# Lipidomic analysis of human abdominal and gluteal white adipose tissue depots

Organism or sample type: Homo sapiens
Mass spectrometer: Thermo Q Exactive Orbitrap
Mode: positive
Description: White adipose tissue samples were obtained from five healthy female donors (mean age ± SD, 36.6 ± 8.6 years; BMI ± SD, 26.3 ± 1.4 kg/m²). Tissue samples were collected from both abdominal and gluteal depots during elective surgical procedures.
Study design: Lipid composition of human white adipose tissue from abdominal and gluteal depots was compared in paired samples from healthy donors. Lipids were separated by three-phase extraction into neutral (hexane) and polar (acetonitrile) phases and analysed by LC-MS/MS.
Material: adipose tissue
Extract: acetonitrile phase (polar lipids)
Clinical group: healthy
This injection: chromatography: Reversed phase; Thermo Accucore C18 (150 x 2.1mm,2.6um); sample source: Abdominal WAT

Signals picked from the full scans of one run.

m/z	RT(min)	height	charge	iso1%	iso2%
767.540	11.41	4.1e5	-	-	-
593.443	11.41	1.0e5	-	-	-
363.228	11.41	9.8e4	-	-	-
253.180	11.41	9.3e4	-	-	-
736.528	11.45	2.5e5	1	51	-
608.525	11.45	2.2e5	-	-	-
804.584	11.45	1.7e5	-	-	-
866.539	11.50	5.2e5	-	-	-
786.504	11.50	5.0e5	-	-	-
706.574	11.50	3.7e5	1	43	-
830.493	11.50	2.6e5	-	-	-
781.086	11.50	2.5e5	-	-	-
688.527	11.50	2.4e5	-	-	-
892.544	11.50	2.4e5	-	-	-
613.481	11.50	2.0e5	-	-	-
577.519	11.50	1.7e5	-	-	-
843.584	11.50	1.3e5	-	-	-
285.207	11.50	1.2e5	-	-	-
934.526	11.50	1.1e5	-	-	-
690.540	11.50	1.1e5	-	-	-
864.573	11.50	9.6e4	-	-	-
944.559	11.54	5.9e5	1	62	-
1012.542	11.54	2.6e5	1	42	-
550.630	11.54	2.0e5	-	-	-
816.554	11.54	1.6e5	-	-	-
928.533	11.54	1.5e5	-	-	-
906.552	11.54	1.4e5	-	-	-
644.496	11.54	1.2e5	-	-	-
615.488	11.54	8.6e4	-	-	-
786.699	11.58	5.3e5	-	-	-
692.522	11.58	3.8e5	-	-	-
880.507	11.58	3.3e5	1	60	-
682.365	11.58	1.6e5	-	-	-
948.493	11.58	1.4e5	-	-	-
527.405	11.58	1.1e5	-	-	-
420.320	11.58	8.9e4	-	-	-
459.303	11.58	8.4e4	-	-	-
686.559	11.63	1.9e5	-	-	-
502.376	11.63	8.8e4	-	-	-
550.418	11.67	1.3e5	-	-	-
417.302	11.67	9.6e4	-	-	-
377.327	11.67	7.4e4	-	-	-
796.525	11.72	4.0e5	1	52	-
493.351	11.72	2.2e5	-	-	-
537.357	11.72	1.2e5	-	-	-
294.241	11.72	1.2e5	-	-	-
461.329	11.72	1.1e5	-	-	-
255.160	11.72	8.7e4	-	-	-
565.389	11.72	8.5e4	-	-	-
702.413	11.72	7.5e4	-	-	-
591.461	11.76	1.7e5	-	-	-
586.505	11.76	1.4e5	-	-	-
392.266	11.76	1.4e5	-	-	-
659.481	11.76	9.6e4	-	-	-
553.392	11.76	9.2e4	-	-	-
844.608	11.81	3.6e5	1	60	-
856.508	11.81	2.4e5	-	-	-
820.526	11.81	1.9e5	-	-	-
924.495	11.81	1.3e5	-	-	-
257.100	11.81	7.6e4	-	-	-
902.586	11.85	2.3e5	1	58	-
526.363	11.85	1.3e5	-	-	-
822.598	11.85	1.3e5	-	-	-
476.330	11.85	1.2e5	-	-	-
618.569	11.85	1.1e5	-	-	-
575.493	11.90	3.2e5	-	-	-
772.543	11.90	1.7e5	-	-	-
829.680	11.90	7.8e4	-	-	-
259.191	11.90	7.1e4	-	-	-
822.638	11.94	5.0e5	1	53	-
834.561	11.94	4.2e5	1	49	-
399.179	11.94	3.7e5	-	-	-
797.656	11.94	2.7e5	1	62	-
1126.805	11.94	1.9e5	-	-	-
568.579	11.94	1.5e5	-	-	-
984.707	11.94	1.5e5	-	-	-
422.883	11.94	1.2e5	-	-	-
902.550	11.94	1.0e5	-	-	-
439.151	11.94	9.9e4	-	-	-
358.855	11.94	7.9e4	-	-	-
513.419	11.94	7.4e4	-	-	-
437.876	11.98	1.2e5	-	-	-
624.848	11.98	1.1e5	-	-	-
369.888	11.98	8.8e4	-	-	-
290.867	11.98	7.9e4	-	-	-
417.347	11.98	7.7e4	-	-	-
356.910	11.98	7.5e4	-	-	-
824.617	12.03	3.7e5	1	62	21
958.691	12.03	2.6e5	-	-	-
504.859	12.03	8.5e4	-	-	-
410.857	12.03	8.0e4	-	-	-
794.572	12.07	3.0e5	-	-	-
660.558	12.07	1.8e5	-	-	-
848.654	12.07	1.5e5	1	61	-
702.865	12.07	1.1e5	-	-	-
385.179	12.07	8.6e4	-	-	-
424.898	12.07	8.5e4	-	-	-
573.851	12.07	7.4e4	-	-	-
792.554	12.12	2.7e5	-	-	-
1146.329	12.12	2.3e5	-	-	-
675.519	12.12	2.2e5	-	-	-
670.564	12.12	1.9e5	-	-	-
840.574	12.12	1.8e5	-	-	-
1149.330	12.12	1.8e5	-	-	-
612.558	12.12	9.5e4	-	-	-
682.488	12.12	9.2e4	-	-	-
639.498	12.16	2.8e5	-	-	-
665.514	12.16	2.3e5	1	47	-
634.542	12.16	2.0e5	-	-	-
719.550	12.16	9.3e4	-	-	-
584.527	12.21	4.5e5	1	42	-
605.456	12.21	3.3e5	-	-	-
744.172	12.21	3.0e5	1	59	49
814.497	12.21	3.0e5	1	56	-
767.606	12.21	2.6e5	-	-	-
836.576	12.21	2.1e5	-	-	-
266.173	12.21	1.8e5	-	-	-
1131.761	12.21	1.8e5	1	90	-
696.580	12.21	1.1e5	-	-	-
311.258	12.21	9.6e4	-	-	-
363.294	12.21	9.4e4	-	-	-
359.205	12.21	7.9e4	-	-	-
330.265	12.21	6.6e4	-	-	-
800.559	12.25	5.5e5	1	61	-
932.499	12.25	3.4e5	1	48	-
822.600	12.25	2.5e5	-	-	-
860.616	12.25	2.2e5	-	-	-
881.503	12.25	2.1e5	-	-	-
822.541	12.25	2.0e5	-	-	-
659.288	12.25	2.0e5	-	-	-
854.482	12.25	2.0e5	-	-	-
860.576	12.25	1.9e5	-	-	-
1000.487	12.25	1.7e5	-	-	-
882.483	12.25	1.4e5	-	-	-
339.290	12.25	1.3e5	-	-	-
530.407	12.25	1.1e5	-	-	-
527.405	12.25	8.5e4	-	-	-
411.173	12.25	8.3e4	-	-	-
586.543	12.25	7.9e4	-	-	-
279.181	12.25	7.7e4	-	-	-
934.691	12.29	2.3e5	-	-	-
696.652	12.29	1.1e5	-	-	-
375.323	12.29	8.5e4	-	-	-
593.945	12.29	8.0e4	-	-	-
459.303	12.29	7.2e4	-	-	-
676.528	12.34	2.6e5	-	-	-
657.488	12.34	1.6e5	-	-	-
732.591	12.38	2.3e5	1	47	-
864.650	12.38	1.6e5	-	-	-
700.575	12.38	1.2e5	-	-	-
408.231	12.38	1.0e5	-	-	-
825.658	12.38	7.4e4	-	-	-
464.375	12.43	1.0e5	-	-	-
372.137	12.43	9.6e4	-	-	-
400.182	12.43	8.2e4	-	-	-
263.237	12.43	6.6e4	-	-	-
631.470	12.48	3.2e5	-	-	-
574.541	12.48	1.4e5	-	-	-
593.442	12.48	1.0e5	-	-	-
337.274	12.48	9.9e4	-	-	-
414.184	12.48	9.7e4	-	-	-
659.984	12.48	7.8e4	-	-	-
328.249	12.48	7.5e4	-	-	-
807.636	12.52	5.9e5	1	50	-
600.521	12.52	5.5e5	1	40	-
774.630	12.52	5.1e5	-	-	-
840.511	12.52	4.6e5	1	45	-
631.492	12.52	3.2e5	1	46	-
626.537	12.52	3.0e5	1	41	-
908.499	12.52	2.2e5	-	-	-
621.451	12.52	1.7e5	-	-	-
352.247	12.52	1.7e5	-	-	-
654.570	12.52	9.4e4	-	-	-
363.229	12.52	7.7e4	-	-	-
259.191	12.52	7.4e4	-	-	-
934.809	12.57	2.6e5	-	-	-
277.217	12.57	7.4e4	-	-	-
261.093	12.57	7.4e4	-	-	-
901.638	12.61	1.8e5	1	53	-
738.543	12.61	1.6e5	-	-	-
577.481	12.61	1.3e5	-	-	-
826.630	12.61	1.0e5	-	-	-
371.328	12.61	8.3e4	-	-	-
841.651	12.61	7.6e4	-	-	-
968.711	12.66	6.0e5	1	64	23
913.748	12.66	3.4e5	-	-	-
659.483	12.66	9.9e4	-	-	-
761.620	12.66	9.7e4	-	-	-
826.573	12.70	4.3e5	1	44	-
772.588	12.70	3.5e5	1	57	-
946.575	12.70	3.1e5	1	47	-
895.578	12.70	2.6e5	1	52	-
811.100	12.70	2.3e5	-	-	-
964.679	12.70	2.1e5	-	-	-
868.558	12.70	2.1e5	1	42	42
1014.562	12.70	1.6e5	-	-	-
734.606	12.70	1.1e5	-	-	-
690.540	12.70	1.1e5	-	-	-
551.552	12.75	1.6e5	-	-	-
800.557	12.75	1.4e5	-	-	-
955.759	12.75	8.9e4	-	-	-
526.865	12.75	7.9e4	-	-	-
689.535	12.79	1.5e5	-	-	-
852.571	12.79	1.4e5	-	-	-
684.579	12.79	1.1e5	-	-	-
776.558	12.84	5.9e5	1	49	-
798.540	12.84	2.4e5	1	55	-
385.211	12.84	1.3e5	-	-	-
330.264	12.84	7.0e4	-	-	-
715.549	12.84	6.7e4	-	-	-
922.293	12.88	4.7e5	1	93	78
454.294	12.88	1.0e5	-	-	-
849.609	12.93	2.8e5	1	43	-
807.567	12.93	2.0e5	-	-	-
588.534	12.93	1.7e5	-	-	-
658.512	12.93	1.6e5	-	-	-
566.553	12.93	1.6e5	-	-	-
945.712	12.93	1.6e5	-	-	-
609.595	12.93	1.6e5	-	-	-
522.386	12.93	1.5e5	-	-	-
603.498	12.93	1.4e5	-	-	-
712.611	12.93	9.7e4	-	-	-
798.597	12.93	7.7e4	-	-	-
858.523	12.97	2.5e5	1	49	-
738.544	12.97	1.5e5	-	-	-
875.625	12.97	1.4e5	1	57	-
926.510	12.97	1.3e5	-	-	-
333.300	12.97	7.4e4	-	-	-
358.202	13.02	2.4e5	-	-	-
848.655	13.02	1.3e5	-	-	-
312.254	13.02	7.6e4	-	-	-
497.426	13.02	5.8e4	-	-	-
720.555	13.06	2.0e5	-	-	-
619.492	13.06	1.7e5	-	-	-
483.982	13.06	7.6e4	-	-	-
773.548	13.06	5.9e4	-	-	-
365.106	13.11	3.0e5	-	-	-
714.590	13.11	1.7e5	-	-	-
614.536	13.11	1.7e5	-	-	-
593.945	13.11	6.0e4	-	-	-
475.416	13.15	3.5e5	-	-	-
419.353	13.15	1.4e5	-	-	-
531.478	13.15	1.4e5	-	-	-
483.343	13.15	6.8e4	-	-	-
802.574	13.20	5.7e5	1	56	-
776.618	13.20	3.7e5	1	45	-
824.556	13.20	2.7e5	1	52	-
1134.791	13.20	2.5e5	1	63	-
572.849	13.20	7.7e4	-	-	-
411.120	13.20	7.0e4	-	-	-
801.678	13.24	3.2e5	-	-	-
831.697	13.24	3.1e5	1	53	-
962.723	13.29	1.5e5	-	-	-
290.867	13.29	9.6e4	-	-	-
505.391	13.29	6.5e4	-	-	-
806.607	13.33	2.1e5	-	-	-
825.691	13.33	1.7e5	1	57	-
356.910	13.33	7.4e4	-	-	-
494.831	13.33	5.9e4	-	-	-
409.273	13.33	5.7e4	-	-	-
986.724	13.38	5.7e5	1	64	-
850.671	13.38	3.0e5	1	55	-
936.707	13.38	2.5e5	-	-	-
368.883	13.38	1.7e5	-	-	-
822.639	13.38	1.1e5	-	-	-
709.827	13.38	6.8e4	-	-	-
846.624	13.43	3.5e5	1	56	-
300.896	13.43	2.3e5	-	-	-
868.606	13.43	1.1e5	-	-	-
317.886	13.43	6.9e4	-	-	-
306.853	13.43	6.3e4	-	-	-
640.836	13.43	5.9e4	-	-	-
488.360	13.43	5.4e4	-	-	-
802.633	13.47	4.7e5	1	46	-
782.606	13.47	3.0e5	1	48	-
876.687	13.47	1.5e5	1	65	-
426.843	13.47	8.8e4	-	-	-
257.137	13.47	6.5e4	-	-	-
603.523	13.52	4.0e5	1	38	-
596.611	13.52	2.0e5	-	-	-
818.190	13.52	1.7e5	1	79	-
698.594	13.52	1.5e5	1	46	-
436.872	13.52	1.4e5	-	-	-
756.635	13.52	1.3e5	-	-	-
385.874	13.52	6.5e4	-	-	-
838.840	13.52	6.0e4	-	-	-
342.869	13.52	5.6e4	-	-	-
638.574	13.56	5.6e5	1	41	13
643.529	13.56	5.5e5	1	40	-
424.898	13.56	9.2e4	-	-	-
340.932	13.56	6.4e4	-	-	-
1108.775	13.61	5.4e5	1	69	-
667.529	13.61	5.0e5	1	40	-
662.573	13.61	4.6e5	1	50	-
994.720	13.61	2.9e5	1	63	-
1130.756	13.61	2.4e5	1	66	-
762.655	13.61	1.6e5	-	-	-
253.180	13.61	5.5e4	-	-	-
826.667	13.66	2.8e5	1	54	-
962.723	13.66	2.5e5	-	-	-
802.575	13.66	2.2e5	-	-	-
795.638	13.70	3.6e5	-	-	-
842.527	13.70	2.2e5	-	-	-
910.515	13.70	1.3e5	-	-	-
805.680	13.70	1.2e5	1	57	-
459.303	13.70	6.4e4	-	-	-
821.652	13.74	4.2e5	1	52	-
824.654	13.74	3.0e5	1	49	-
714.471	13.74	6.5e4	-	-	-
591.497	13.79	4.1e5	1	38	-
586.542	13.79	1.8e5	-	-	-
659.524	13.79	1.8e5	-	-	-
504.861	13.79	9.5e4	-	-	-
659.483	13.79	8.0e4	-	-	-
628.552	13.84	4.6e5	1	43	-
633.508	13.84	4.3e5	1	38	-
654.569	13.84	1.8e5	1	48	-
704.555	13.84	1.5e5	-	-	-
852.685	13.84	1.3e5	1	66	-
324.218	13.84	1.1e5	-	-	-
649.482	13.84	1.1e5	-	-	-
593.945	13.84	7.3e4	-	-	-
997.312	13.88	2.7e5	1	89	-
996.312	13.88	2.6e5	-	-	-
527.405	13.88	5.9e4	-	-	-
756.592	13.93	3.7e5	1	57	-
971.645	13.93	2.7e5	1	47	-
941.780	13.93	1.8e5	-	-	-
893.626	13.93	1.6e5	1	46	-
1039.630	13.93	1.3e5	-	-	-
961.615	13.93	8.1e4	-	-	-
289.274	13.93	7.4e4	-	-	-
1107.618	13.93	6.9e4	-	-	-
481.474	13.97	2.5e5	-	-	-
920.646	13.97	1.2e5	-	-	-
390.322	13.97	5.8e4	-	-	-
353.269	13.97	5.7e4	-	-	-
946.723	14.01	4.5e5	1	61	-
968.703	14.01	1.8e5	-	-	-
372.067	14.01	6.6e4	-	-	-
531.409	14.01	6.4e4	-	-	-
646.615	14.06	3.4e5	1	48	-
839.702	14.06	3.0e5	1	56	-
668.597	14.06	3.0e5	1	39	-
726.625	14.06	1.0e5	-	-	-
464.895	14.06	6.3e4	-	-	-
637.971	14.06	6.2e4	-	-	-
920.713	14.10	3.5e5	1	57	-
272.945	14.10	1.2e5	-	-	-
375.323	14.10	6.2e4	-	-	-
792.673	14.15	9.2e4	-	-	-
571.933	14.15	7.5e4	-	-	-
614.820	14.19	7.8e4	-	-	-
1122.790	14.24	2.1e5	1	58	-
766.656	14.28	1.2e5	-	-	-
572.849	14.28	6.7e4	-	-	-
526.865	14.28	6.6e4	-	-	-
791.636	14.33	2.9e5	1	32	-
774.602	14.33	1.9e5	1	59	-
772.545	14.33	1.5e5	-	-	-
849.682	14.33	1.3e5	-	-	-
729.521	14.33	1.0e5	-	-	-
838.633	14.33	7.4e4	-	-	-
360.151	14.33	6.3e4	-	-	-
494.831	14.33	6.1e4	-	-	-
370.296	14.33	5.8e4	-	-	-
946.727	14.37	4.8e5	1	65	-
787.731	14.37	1.9e5	-	-	-
680.583	14.37	1.9e5	-	-	-
685.538	14.37	1.8e5	-	-	-
787.768	14.37	8.5e4	-	-	-
876.688	14.37	8.4e4	-	-	-
306.243	14.37	6.9e4	-	-	-
809.589	14.37	6.6e4	-	-	-
1081.604	14.37	6.3e4	-	-	-
340.394	14.37	6.3e4	-	-	-
945.626	14.41	2.4e5	1	56	-
867.610	14.41	1.5e5	-	-	-
894.631	14.41	1.5e5	1	52	-
740.641	14.41	1.5e5	1	41	-
825.625	14.41	1.3e5	-	-	-
681.421	14.41	9.1e4	-	-	-
553.392	14.41	7.9e4	-	-	-
702.415	14.41	7.5e4	-	-	-
371.328	14.41	6.8e4	-	-	-
615.959	14.41	6.6e4	-	-	-
475.311	14.41	6.6e4	-	-	-
620.600	14.46	2.0e5	-	-	-
1013.614	14.46	1.4e5	1	53	-
816.571	14.46	1.0e5	-	-	-
822.658	14.46	7.7e4	-	-	-
773.549	14.46	7.0e4	-	-	-
553.461	14.46	6.6e4	-	-	-
271.190	14.46	5.4e4	-	-	-
356.389	14.55	5.7e4	-	-	-
787.542	14.59	1.9e5	-	-	-
765.558	14.59	1.6e5	-	-	-
291.195	14.59	5.4e4	-	-	-
784.668	14.63	2.5e5	-	-	-
806.650	14.63	1.8e5	-	-	-
